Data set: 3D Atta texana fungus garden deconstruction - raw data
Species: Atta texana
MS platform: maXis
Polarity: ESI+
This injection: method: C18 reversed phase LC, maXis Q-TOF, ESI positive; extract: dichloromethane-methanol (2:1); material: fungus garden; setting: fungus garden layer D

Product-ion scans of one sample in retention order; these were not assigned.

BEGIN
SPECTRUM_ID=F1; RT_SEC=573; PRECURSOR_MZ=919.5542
mass/charge;Relative
520.2399;26
533.2598;23
551.2667;22
591.2554;35
592.2656;45
593.2726;100
594.2801;35
609.2712;21
610.2621;21
705.3171;26
773.4280;26
883.5321;21
884.5429;22
900.5400;21
901.5359;32
902.5603;25
917.5513;42
919.5488;56
END

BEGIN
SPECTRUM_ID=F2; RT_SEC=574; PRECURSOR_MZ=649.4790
mass/charge;Relative
121.1024;2
147.0369;1
165.1273;2
175.1456;1
189.1659;2
204.1101;16
205.1181;2
222.1243;2
243.0981;3
257.1126;2
262.1086;2
397.2765;1
425.3030;2
468.3587;26
469.3629;8
646.5076;8
647.5046;3
649.4789;100
END

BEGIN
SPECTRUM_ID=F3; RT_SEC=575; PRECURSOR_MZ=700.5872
mass/charge;Relative
149.1344;9
165.0909;22
175.1479;8
177.0889;100
179.1436;10
181.1227;14
187.1460;10
193.1188;28
193.1559;7
265.1792;37
300.2900;7
335.1872;13
337.2353;26
405.3575;8
497.3796;8
697.5259;8
697.5802;8
698.5761;9
END

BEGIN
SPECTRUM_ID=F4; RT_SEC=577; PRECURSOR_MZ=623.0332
mass/charge;Relative
289.9435;13
311.9447;10
331.9558;17
351.9616;15
353.9491;10
393.9726;31
395.9615;9
413.9759;31
415.9693;28
455.9835;24
457.9786;9
475.9905;28
477.9877;45
478.9926;10
540.0055;100
541.0094;10
558.0145;45
623.0347;100
END

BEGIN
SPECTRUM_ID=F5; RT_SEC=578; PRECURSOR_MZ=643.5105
mass/charge;Relative
177.0876;100
178.0912;8
179.1032;3
193.1195;54
194.1229;6
209.1532;2
265.1737;3
337.2339;41
338.2369;6
353.2676;4
409.2905;2
497.3832;11
498.3819;4
END

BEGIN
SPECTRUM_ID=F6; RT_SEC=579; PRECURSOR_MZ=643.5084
mass/charge;Relative
95.0860;4
109.0715;4
121.1009;6
135.1138;4
145.1025;4
175.1418;5
177.0876;100
178.0862;10
179.0663;4
187.1486;5
193.1188;52
207.1712;12
209.1473;9
215.1150;4
337.2315;39
338.2378;10
497.3878;8
641.4788;5
END

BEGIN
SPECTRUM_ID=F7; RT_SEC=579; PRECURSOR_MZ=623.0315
mass/charge;Relative
204.9779;7
211.0942;10
269.9303;8
290.9313;7
331.9525;10
351.9593;17
393.9711;21
413.9769;12
415.9708;13
455.9866;18
457.9869;11
475.9926;33
477.9870;38
540.0062;100
541.0062;13
541.0472;6
558.0183;31
623.0289;75
END

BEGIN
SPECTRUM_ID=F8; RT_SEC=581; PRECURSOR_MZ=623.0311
mass/charge;Relative
250.9747;8
269.9267;14
290.0029;11
309.9415;14
329.9721;9
331.9551;15
393.9677;21
394.9709;8
413.9734;10
415.9639;9
455.9881;21
476.0047;16
477.9897;41
540.0015;62
541.0229;14
558.0096;14
578.3794;8
623.0311;100
END

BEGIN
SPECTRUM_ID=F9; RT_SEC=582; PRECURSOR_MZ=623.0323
mass/charge;Relative
268.9250;11
290.9298;8
291.9308;9
333.9538;10
371.9647;10
393.9659;17
394.9759;8
413.9759;8
415.9743;16
455.9862;13
476.0055;9
477.9896;33
478.9800;9
537.9095;8
540.0092;100
540.9985;8
558.0062;16
623.0323;68
END

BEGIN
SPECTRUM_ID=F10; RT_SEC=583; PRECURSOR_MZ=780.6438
mass/charge;Relative
233.1278;16
251.1392;10
277.1880;8
279.1336;19
280.1363;8
297.1413;9
363.2648;7
391.2588;100
392.2607;34
393.2569;8
409.2685;24
493.3987;9
521.3954;38
522.3949;13
651.5327;14
719.5266;8
735.5902;34
736.5875;9
END

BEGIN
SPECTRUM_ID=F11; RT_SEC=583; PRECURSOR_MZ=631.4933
mass/charge;Relative
105.0696;3
111.1159;2
135.1226;3
282.1682;5
362.1901;5
418.2472;15
419.2535;9
459.3256;4
474.3134;100
475.3161;17
476.3211;7
477.3174;2
530.3743;47
531.3784;21
532.3840;3
586.4377;29
587.4403;10
629.3764;5
END

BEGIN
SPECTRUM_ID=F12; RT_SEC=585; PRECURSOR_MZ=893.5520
mass/charge;Relative
334.1588;3
344.1410;2
360.1416;6
362.1601;12
380.1660;8
434.2115;3
436.2355;5
538.2321;3
539.2415;100
540.2432;34
541.2493;8
571.2529;2
614.2458;3
615.2562;21
616.2581;6
617.2638;2
893.5552;13
END

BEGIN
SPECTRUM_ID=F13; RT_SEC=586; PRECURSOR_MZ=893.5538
mass/charge;Relative
290.1791;2
316.1560;3
360.1420;4
362.1592;16
380.1685;12
436.2354;5
539.2394;100
540.2427;36
541.2474;8
570.2665;2
614.2477;4
615.2549;20
616.2563;3
893.5613;9
END

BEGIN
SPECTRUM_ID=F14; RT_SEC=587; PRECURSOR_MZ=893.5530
mass/charge;Relative
274.1452;2
316.1548;3
360.1432;3
362.1581;9
380.1702;7
436.2379;5
539.2402;100
540.2446;36
541.2488;6
570.2556;2
583.2332;3
615.2544;12
616.2577;6
617.2633;3
893.5456;7
END

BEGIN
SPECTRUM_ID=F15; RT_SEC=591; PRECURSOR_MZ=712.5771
mass/charge;Relative
121.0991;6
135.0799;6
149.0611;9
149.1323;8
161.1288;6
177.0524;8
195.0665;9
221.0419;13
239.0562;100
240.0587;9
243.1322;6
243.2157;6
257.0607;6
295.1133;8
439.3615;7
453.3326;25
454.3388;9
471.3424;6
END

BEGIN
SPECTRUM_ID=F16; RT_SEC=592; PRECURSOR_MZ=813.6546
mass/charge;Relative
210.0733;21
284.1496;15
294.1376;19
312.1421;41
330.1551;17
350.1979;94
368.2009;19
396.2698;30
424.2717;87
425.2770;27
442.2800;28
480.3333;100
481.3373;29
554.4050;96
555.4099;33
610.4637;18
611.4702;16
638.4706;19
END

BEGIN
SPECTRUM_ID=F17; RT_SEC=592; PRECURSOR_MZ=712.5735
mass/charge;Relative
135.1166;10
149.0607;16
161.1299;10
177.0543;15
189.1577;7
195.0698;7
199.1423;6
201.1601;6
203.1828;6
205.1920;6
221.0452;26
239.0558;100
240.0562;16
241.0707;5
257.0655;11
295.1183;22
435.3201;6
453.3329;8
END

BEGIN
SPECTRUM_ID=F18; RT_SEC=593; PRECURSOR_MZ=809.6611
mass/charge;Relative
149.1350;18
218.1536;21
244.1341;29
245.1342;25
246.1512;52
279.0865;18
290.1424;57
291.1417;28
294.1307;26
308.1442;28
316.1152;30
336.1445;100
337.1471;17
350.1942;19
368.2053;19
424.2675;35
480.3272;22
554.4002;21
END

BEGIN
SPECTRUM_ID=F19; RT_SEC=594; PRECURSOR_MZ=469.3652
mass/charge;Relative
107.0909;14
109.1010;6
115.0514;5
137.1303;5
175.1427;5
176.1497;7
191.0721;5
203.0675;32
204.0798;9
205.0835;9
217.1965;6
227.1390;8
242.1273;5
243.2169;7
307.2398;5
309.1669;7
427.3837;6
469.3658;100
END

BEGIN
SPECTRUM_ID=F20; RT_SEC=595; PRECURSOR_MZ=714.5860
mass/charge;Relative
123.0824;7
151.0725;11
169.0474;15
173.1293;7
175.1471;8
179.0347;7
195.0669;15
197.0820;37
215.1802;8
221.0458;10
222.0491;8
223.0592;36
239.0588;15
241.0704;100
242.0693;10
244.2075;7
297.1375;9
714.5900;7
END

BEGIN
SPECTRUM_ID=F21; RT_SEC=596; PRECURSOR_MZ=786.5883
mass/charge;Relative
119.0886;5
121.1023;5
137.0969;8
184.0744;24
201.1576;6
209.1540;7
219.1774;10
221.1556;7
392.2661;9
395.3802;8
411.3726;8
423.3507;5
424.3132;5
522.3955;6
674.4715;7
675.4590;5
784.5771;9
786.5848;100
END

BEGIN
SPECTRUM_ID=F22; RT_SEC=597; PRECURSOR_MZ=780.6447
mass/charge;Relative
246.1481;9
251.1369;9
279.1340;25
280.1400;11
297.1442;10
336.1419;25
391.2594;100
392.2627;27
409.2689;33
410.2737;12
423.3564;9
521.3930;92
522.4003;32
605.4540;10
623.4688;9
651.5215;13
735.5872;29
736.5922;12
END

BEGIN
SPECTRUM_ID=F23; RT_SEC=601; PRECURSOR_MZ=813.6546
mass/charge;Relative
238.0695;22
266.1376;18
294.1410;18
312.1468;26
350.1992;39
368.2094;36
396.2773;21
397.2823;15
424.2713;75
425.2704;34
437.3507;15
438.3450;32
442.2800;38
443.2914;14
480.3353;100
554.4072;73
555.4084;36
811.6389;15
END

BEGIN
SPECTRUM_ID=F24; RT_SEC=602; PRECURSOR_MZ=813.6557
mass/charge;Relative
165.0888;17
184.0712;15
210.0725;15
277.1747;16
294.1373;20
312.1439;24
340.2085;19
350.1936;20
351.1975;19
368.2083;52
424.2681;100
425.2713;38
442.2823;28
480.3383;58
498.3437;19
554.3981;51
555.3990;18
811.5958;16
END

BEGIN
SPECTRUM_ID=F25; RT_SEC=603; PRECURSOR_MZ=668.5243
mass/charge;Relative
163.1107;29
189.1617;5
311.1637;6
313.1809;21
314.1805;5
339.1584;16
521.3561;6
539.3732;15
540.3760;6
577.4597;9
579.4788;12
580.4753;5
587.4496;5
605.4534;100
606.4586;39
607.4675;11
623.4647;41
624.4672;19
END

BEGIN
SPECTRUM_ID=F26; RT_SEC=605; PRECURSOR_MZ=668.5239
mass/charge;Relative
163.1106;27
311.1637;13
313.1776;24
339.1602;12
375.1811;7
521.3633;4
525.4337;5
539.3716;16
540.3762;8
577.4564;7
579.4725;14
580.4752;7
587.4438;6
605.4531;100
606.4586;39
607.4630;12
623.4631;32
624.4692;16
END

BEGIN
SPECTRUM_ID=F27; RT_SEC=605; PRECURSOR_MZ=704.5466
mass/charge;Relative
176.1081;13
190.1210;39
226.1172;10
245.1175;30
258.1481;16
286.1404;69
287.1492;16
304.1528;82
305.1493;16
322.1632;100
323.1601;18
332.1424;10
350.1605;43
351.1575;13
434.2868;50
462.2810;26
463.2857;12
704.5395;31
END

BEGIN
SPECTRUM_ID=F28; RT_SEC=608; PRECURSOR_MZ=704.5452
mass/charge;Relative
190.1223;32
245.1157;35
263.1256;10
276.1577;19
286.1423;82
287.1441;11
304.1543;77
305.1593;16
322.1626;100
323.1671;24
350.1580;76
351.1624;18
434.2933;46
435.2893;16
462.2846;44
463.2855;18
592.4120;15
704.5459;21
END

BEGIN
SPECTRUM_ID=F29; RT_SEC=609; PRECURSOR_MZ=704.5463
mass/charge;Relative
190.1221;32
227.1061;8
245.1158;20
276.1607;7
286.1426;63
287.1433;10
304.1515;45
322.1625;100
323.1663;11
332.1458;8
350.1559;63
368.1729;7
434.2900;39
462.2838;28
463.2825;8
480.2952;13
592.4214;8
704.5390;23
END

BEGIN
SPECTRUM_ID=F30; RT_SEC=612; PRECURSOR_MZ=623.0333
mass/charge;Relative
125.9916;9
227.9162;8
247.9323;10
274.9272;7
331.9549;12
351.9604;10
393.9651;17
413.9740;36
415.9774;17
455.9810;7
475.9967;35
477.9943;30
478.9941;9
540.0032;100
540.9893;8
558.0223;28
620.4910;10
623.0348;90
END
